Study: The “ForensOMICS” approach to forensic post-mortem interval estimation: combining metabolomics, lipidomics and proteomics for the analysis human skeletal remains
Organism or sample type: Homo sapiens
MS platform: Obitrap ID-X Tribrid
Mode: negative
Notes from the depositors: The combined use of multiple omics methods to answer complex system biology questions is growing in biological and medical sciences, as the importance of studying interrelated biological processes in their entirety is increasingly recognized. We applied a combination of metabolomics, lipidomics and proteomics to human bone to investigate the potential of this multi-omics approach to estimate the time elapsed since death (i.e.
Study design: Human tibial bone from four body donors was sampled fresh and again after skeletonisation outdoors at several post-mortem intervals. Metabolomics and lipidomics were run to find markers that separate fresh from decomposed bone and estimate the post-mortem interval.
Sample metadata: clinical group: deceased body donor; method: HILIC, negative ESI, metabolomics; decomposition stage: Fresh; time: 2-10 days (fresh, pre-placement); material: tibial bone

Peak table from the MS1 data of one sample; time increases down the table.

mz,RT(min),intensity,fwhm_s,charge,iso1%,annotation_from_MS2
809.575,8.26,8.5e5,5,1,65,
831.647,8.26,3.3e5,6,1,20,
917.669,8.28,5.5e5,6,1,72,
775.607,8.29,4.5e6,5,1,49,
832.602,8.29,4.3e6,6,1,44,
821.612,8.29,7.0e5,6,1,64,
900.588,8.29,5.5e5,5,1,45,
871.612,8.29,5.2e5,6,1,55,C45H89N2NaO10P-
899.581,8.29,4.6e5,6,-,-,
843.593,8.29,3.6e5,5,1,56,
835.590,8.29,3.6e5,4,1,53,
763.607,8.30,3.3e7,6,1,51,
803.626,8.30,4.9e6,5,1,51,C44H88N2O8P-
831.594,8.30,2.3e6,5,-,-,
799.584,8.30,5.7e5,6,1,42,
893.564,8.30,5.0e5,5,1,55,
809.612,8.31,6.9e6,6,1,53,C47H85O10-
735.576,8.31,9.8e5,6,1,50,
473.398,8.31,6.3e5,5,1,34,C31H53O3-
943.684,8.32,5.2e5,20,1,64,
855.656,8.34,8.1e6,6,1,57,C47H91N2O6P [M+HCOO]-
835.627,8.35,3.7e6,5,1,59,
965.725,8.35,2.2e6,36,1,60,
923.644,8.35,8.6e5,6,1,53,
730.437,8.35,6.6e5,79,-,-,
991.742,8.36,1.7e6,19,1,63,
897.628,8.38,5.0e5,5,1,54,
829.642,8.39,4.0e6,6,1,51,C46H90N2O8P-
839.621,8.39,4.0e5,6,1,51,
837.605,8.39,3.9e5,5,1,61,
815.638,8.39,5.7e5,9,1,50,
737.592,8.40,4.2e6,5,1,48,
783.597,8.40,7.9e5,5,1,53,C45H83O10-
917.706,8.40,7.8e5,5,1,67,
805.578,8.40,2.9e5,5,-,-,
877.661,8.40,2.7e5,28,-,-,
865.638,8.41,1.9e6,5,1,54,
899.581,8.42,4.4e5,5,-,-,
1095.880,8.42,3.8e5,5,1,63,
943.722,8.42,3.8e5,5,1,61,
763.607,8.43,3.1e7,5,1,51,
809.612,8.43,5.6e6,5,1,52,C47H85O10-
831.594,8.43,2.4e6,5,-,-,C47H84NaO10-
799.583,8.43,5.0e5,5,1,60,
744.553,8.43,4.2e5,5,1,49,
893.564,8.43,4.0e5,6,1,55,
891.653,8.46,6.7e5,6,1,58,
825.600,8.46,3.9e5,6,1,74,
789.623,8.47,2.4e7,5,1,53,C48H85O8-
857.609,8.47,1.7e6,6,1,52,
837.633,8.47,5.9e5,5,1,19,
919.580,8.47,3.5e5,5,1,51,
925.597,8.47,3.4e5,6,1,56,
851.622,8.48,4.0e5,6,1,62,
743.581,8.52,1.0e6,13,1,52,
594.545,8.53,3.8e5,5,1,45,
940.711,8.55,8.5e5,19,-,-,
933.736,8.55,6.2e5,14,1,60,
839.622,8.56,3.7e5,6,1,55,
610.539,8.57,9.9e6,5,1,41,C37H72NO5-
600.511,8.57,1.3e6,5,1,39,
627.529,8.57,6.9e5,5,1,37,
678.526,8.57,3.2e5,5,1,41,
935.678,8.57,3.1e5,17,1,68,
944.725,8.57,2.8e5,5,-,-,
724.517,8.57,2.7e5,5,1,70,
1007.735,8.57,2.7e5,39,1,69,
981.719,8.58,5.5e5,29,1,57,
865.638,8.59,2.1e6,6,1,56,C47H91N2NaO8P-
939.708,8.59,1.5e6,20,-,-,
959.751,8.59,4.5e5,17,-,-,
913.691,8.59,3.9e5,19,-,-,
897.700,8.60,1.1e6,7,1,52,
961.694,8.60,5.6e5,20,1,64,
731.439,8.60,3.9e5,85,1,43,
857.672,8.60,3.8e5,6,1,51,SM 42:2;O2; C47H93N2O6P [M+HCOO]-
875.683,8.61,3.2e5,5,1,54,
843.656,8.63,1.8e6,5,1,50,C47H92N2O8P-
891.654,8.63,1.2e6,6,1,55,
941.713,8.63,3.5e5,20,-,-,
923.716,8.64,5.6e6,8,1,61,
662.571,8.64,4.3e5,6,1,48,
895.683,8.64,3.5e5,22,1,57,
967.740,8.66,2.0e6,19,-,-,
636.555,8.66,1.0e6,6,1,47,C39H74NO5-
969.747,8.66,4.5e5,13,1,27,
751.606,8.66,3.2e5,6,1,53,
949.731,8.66,6.6e6,16,1,59,
963.709,8.66,1.2e6,24,1,62,
937.693,8.66,9.3e5,21,1,63,
803.638,8.66,5.1e5,6,1,55,
817.642,8.69,1.3e6,5,1,48,C45H90N2O8P-
777.622,8.69,8.6e5,13,1,50,
1017.718,8.69,4.6e5,16,1,68,
947.715,8.69,2.6e6,21,1,61,
921.700,8.69,1.5e6,21,1,61,
688.586,8.69,4.3e5,8,1,42,
1152.759,8.69,2.9e5,5,1,54,
792.609,8.74,3.1e5,5,1,55,
968.744,8.75,1.2e6,15,-,-,
975.745,8.76,2.3e6,18,1,60,
919.686,8.76,5.9e5,16,1,64,
987.709,8.76,3.5e5,22,1,63,
641.374,8.76,3.4e5,80,-,-,
378.916,8.76,3.3e5,28,-,-,
837.608,8.77,2.8e5,6,1,45,
945.700,8.79,2.1e6,8,1,64,
791.638,8.82,9.2e5,5,1,52,
935.752,8.82,3.3e5,10,1,58,
973.730,8.83,1.4e6,19,1,61,
612.555,8.83,8.8e5,5,1,42,
961.767,8.83,4.3e5,10,1,70,
721.596,8.83,2.8e5,5,1,51,
817.653,8.84,9.4e5,5,1,54,
751.606,8.84,3.3e5,5,1,57,
609.555,8.85,1.9e6,4,1,38,C37H73N2O4-
1016.721,8.85,1.0e6,5,1,65,C55H102NO15-
777.622,8.88,6.5e5,7,1,51,
990.720,8.90,5.7e5,14,-,-,
979.765,8.90,2.7e5,11,-,-,
971.715,8.95,1.2e6,17,1,62,
683.421,8.95,4.7e5,92,-,-,
624.555,8.95,3.8e5,4,1,46,
937.733,8.95,3.6e5,13,1,61,
857.672,8.97,2.4e7,5,1,55,C48H94N2O8P-
925.659,8.97,2.9e6,5,1,55,C49H95N2NaO10P-
987.629,8.97,5.5e5,5,1,53,
993.646,8.97,5.2e5,5,1,59,
847.644,8.97,5.1e5,5,1,59,
929.705,8.97,2.9e5,20,1,61,
797.648,8.98,4.4e5,5,1,62,C46H90N2O6P-
765.622,9.00,2.7e6,4,1,49,
811.628,9.00,7.5e5,4,1,54,C47H87O10-
823.628,9.01,4.3e5,5,-,-,
831.657,9.02,1.4e7,5,1,52,
899.644,9.02,1.8e6,5,1,48,
821.628,9.02,3.4e5,5,1,47,
961.614,9.02,3.3e5,5,1,52,
967.630,9.02,3.1e5,5,1,59,
771.632,9.03,3.1e5,5,1,48,
791.638,9.05,4.7e6,6,1,51,
837.643,9.05,1.1e6,6,1,59,C49H89O10-
817.654,9.05,5.7e5,12,1,57,
967.740,9.09,3.8e6,18,1,63,
925.731,9.09,2.6e6,6,1,57,
940.712,9.09,4.2e5,18,-,-,
773.486,9.09,3.7e5,66,1,47,
639.518,9.09,3.0e5,5,1,50,
1009.751,9.09,2.8e5,26,-,-,
941.721,9.10,9.8e5,16,1,57,
1019.734,9.10,9.1e5,7,1,60,
951.747,9.12,1.6e7,7,1,59,
923.715,9.13,1.2e6,17,1,61,
969.746,9.14,8.1e5,19,-,-,
665.534,9.14,5.8e5,6,1,45,
655.505,9.14,2.8e5,5,1,50,
949.731,9.16,5.7e6,14,1,62,
993.756,9.16,2.3e6,17,1,61,
991.741,9.16,1.7e6,16,1,66,
966.729,9.16,1.5e6,17,-,-,
1035.727,9.16,2.6e5,19,-,-,
975.746,9.17,3.2e6,16,1,66,
854.670,9.17,7.0e5,5,1,57,C49H92NO10-
772.483,9.17,6.7e5,64,-,-,
709.541,9.17,3.5e5,5,1,41,
871.688,9.17,3.4e5,6,1,65,
879.660,9.17,2.8e5,16,-,-,
859.625,9.17,2.6e5,5,1,55,
983.734,9.18,5.3e5,14,1,60,
989.725,9.20,6.4e5,50,-,-,
859.687,9.21,9.7e5,5,1,54,
997.731,9.21,3.4e5,37,-,-,
828.654,9.22,7.5e5,5,1,56,
965.725,9.24,2.5e6,17,-,-,
833.672,9.25,7.5e5,5,1,49,SM 40:0;O2; C45H93N2O6P [M+HCOO]-
622.576,9.26,5.1e5,5,1,47,
977.762,9.27,8.9e6,15,1,62,
1045.749,9.27,7.1e5,14,1,60,
638.571,9.29,4.3e6,5,1,45,
628.542,9.30,4.7e5,5,1,42,
640.623,9.30,2.9e5,6,1,54,
690.602,9.31,8.4e6,5,1,48,C43H80NO5-
758.589,9.31,3.1e5,5,1,43,C44H81NNaO7-
680.573,9.32,9.6e5,6,1,59,
707.592,9.32,4.4e5,5,1,45,
1180.789,9.32,2.9e5,5,1,83,C61H114NO20-
664.586,9.36,4.4e6,5,1,43,C41H78NO5-
845.672,9.36,3.6e6,5,1,52,C46H93N2O6P [M+HCOO]-
654.558,9.36,5.9e5,5,1,52,
913.660,9.36,5.0e5,5,1,46,C48H95N2NaO10P-
1001.760,9.39,3.8e5,45,-,-,
981.757,9.40,4.9e5,16,1,70,
931.721,9.43,1.0e6,21,1,62,
1007.773,9.43,5.6e5,18,1,70,
527.445,9.44,7.7e6,5,1,39,
957.735,9.45,5.3e5,19,1,65,
908.724,9.48,3.2e5,28,-,-,
999.745,9.49,5.5e5,28,1,64,
903.690,9.49,4.8e5,11,1,66,
1018.737,9.52,1.1e6,5,1,60,C55H104NO15-
710.628,9.52,8.3e5,5,1,40,C43H84NO6-
640.586,9.52,3.3e5,5,1,43,C39H78NO5-
929.705,9.53,4.8e5,10,1,66,
842.669,9.53,3.3e5,5,1,49,C48H92NO10-
965.763,9.53,6.9e5,14,1,68,
991.778,9.55,8.5e5,14,1,65,
637.587,9.55,7.5e5,5,1,41,C39H77N2O4-
678.602,9.56,1.5e6,5,-,-,C42H80NO5-
995.771,9.60,4.7e5,18,1,62,
885.703,9.60,2.9e5,6,1,62,
652.586,9.62,1.3e6,5,1,45,
969.751,9.62,2.7e5,22,1,57,
1017.793,9.63,2.6e5,15,-,-,
953.760,9.64,1.0e6,7,1,53,
995.662,9.64,4.2e5,6,1,58,
793.654,9.64,3.3e5,5,1,46,
955.721,9.64,2.9e5,19,1,68,
799.663,9.64,2.9e5,5,1,54,
859.688,9.65,1.5e7,5,1,56,
849.659,9.65,4.3e5,6,1,53,
927.675,9.66,2.0e6,6,1,58,C49H97N2NaO10P-
989.645,9.66,4.1e5,6,1,58,
979.777,9.67,2.1e6,8,1,62,
679.605,9.67,7.4e5,5,-,-,
691.535,9.68,4.7e5,106,-,-,
929.704,9.73,2.8e5,6,-,-,
1005.792,9.78,2.9e5,15,1,62,
754.654,9.79,3.2e5,5,1,45,C45H88NO7-
856.685,9.82,9.7e5,5,1,60,C49H94NO10-
692.618,9.86,2.8e7,5,1,48,C43H82NO5-
682.589,9.86,3.2e6,5,1,50,
676.623,9.86,1.5e6,5,1,47,
709.607,9.86,1.0e6,5,1,47,
760.605,9.86,1.0e6,5,1,52,C44H83NNaO7-
861.703,9.86,4.9e5,5,1,50,SM 42:0;O2; C47H97N2O6P [M+HCOO]-
879.690,9.86,4.1e5,14,1,70,
806.592,9.86,2.8e5,2,1,61,
650.607,9.89,2.0e6,5,1,48,
734.589,9.90,6.4e5,4,1,44,C42H81NNaO7-
718.633,9.90,3.0e5,6,1,47,
780.578,9.90,2.9e5,5,1,55,
666.602,9.91,1.7e7,5,1,46,C41H80NO5-
656.574,9.91,1.9e6,5,1,42,
1009.788,9.91,1.4e6,16,1,64,
1035.804,9.92,8.1e5,16,1,68,
905.705,9.93,2.0e6,11,1,61,
921.697,9.95,4.9e5,14,1,71,
909.736,9.95,4.5e5,16,1,54,
895.677,9.95,3.2e5,15,-,-,
931.721,9.96,3.0e6,10,1,65,
993.794,10.01,2.1e6,13,1,69,
957.736,10.01,1.6e6,10,1,65,
706.633,10.01,9.5e5,5,1,48,C44H84NO5-
967.778,10.01,2.8e5,11,1,65,
1019.809,10.04,1.5e6,14,1,66,
695.636,10.06,4.9e5,4,1,25,
668.618,10.11,7.7e5,4,1,46,C41H82NO5-
712.643,10.13,3.7e5,5,1,43,C43H86NO6-
710.628,10.17,2.9e5,5,1,45,C43H84NO6-
680.618,10.18,5.9e6,5,1,47,C42H82NO5-
670.589,10.18,9.1e5,5,1,43,
664.623,10.18,4.0e5,5,1,46,
697.608,10.18,3.0e5,5,1,51,
953.760,10.24,3.2e5,13,1,60,
897.692,10.27,5.2e5,10,1,61,
907.721,10.29,2.3e6,12,1,59,
963.781,10.29,4.5e5,18,1,63,
924.711,10.33,5.9e5,16,-,-,
923.708,10.37,9.0e5,14,-,-,
682.633,10.38,3.5e5,4,1,49,C42H84NO5-
933.737,10.39,6.2e6,11,1,63,
805.621,10.39,2.6e6,18,1,63,
763.574,10.39,2.1e6,24,1,57,
877.660,10.39,1.7e6,45,1,72,
720.649,10.39,1.1e6,4,1,51,C45H86NO5-
405.266,10.39,8.9e5,8,1,23,
835.613,10.39,8.5e5,47,1,70,
450.313,10.39,6.9e5,182,-,-,
959.752,10.40,5.0e6,10,1,63,
949.724,10.40,6.4e5,13,1,79,
652.623,10.40,3.0e5,4,1,46,
937.766,10.42,5.6e5,17,1,59,
756.670,10.42,2.6e5,5,1,45,C45H90NO7-
694.633,10.46,3.8e7,4,1,47,C43H84NO5-
684.605,10.46,2.4e6,5,1,47,
678.639,10.46,2.2e6,5,1,49,
762.620,10.46,8.6e5,5,1,44,C44H85NNaO7-
711.623,10.46,8.0e5,5,1,44,
808.618,10.46,3.6e5,9,1,65,
708.649,10.60,7.7e5,5,1,48,C43H85NO3 [M+HCOO]-
696.649,10.63,8.6e5,5,1,47,C43H86NO5-
925.723,10.68,7.4e5,13,1,60,
935.752,10.69,3.4e6,13,1,61,
909.733,10.69,3.7e5,21,1,58,
961.767,10.70,2.8e6,13,1,66,
951.739,10.74,5.9e5,14,1,76,
722.664,10.97,4.6e5,5,1,55,C44H87NO3 [M+HCOO]-
963.783,11.13,3.9e5,13,1,63,
514.891,11.23,2.7e5,69,-,-,
795.592,11.31,4.6e5,21,1,64,
873.607,11.31,2.7e5,23,1,61,
446.904,11.53,3.3e5,87,-,-,
795.592,11.77,3.8e5,20,1,67,
367.242,11.82,5.5e5,23,-,-,
867.631,12.23,2.6e5,14,-,-,
367.242,12.27,5.3e5,17,-,-,
514.891,12.27,2.6e5,20,1,11,
446.904,12.52,3.3e5,22,-,-,
867.631,12.70,3.3e5,10,-,-,
514.891,12.70,2.7e5,20,-,-,
367.242,12.71,6.2e5,17,1,22,
867.631,13.03,2.6e5,14,-,-,
919.706,13.43,1.0e6,55,1,77,
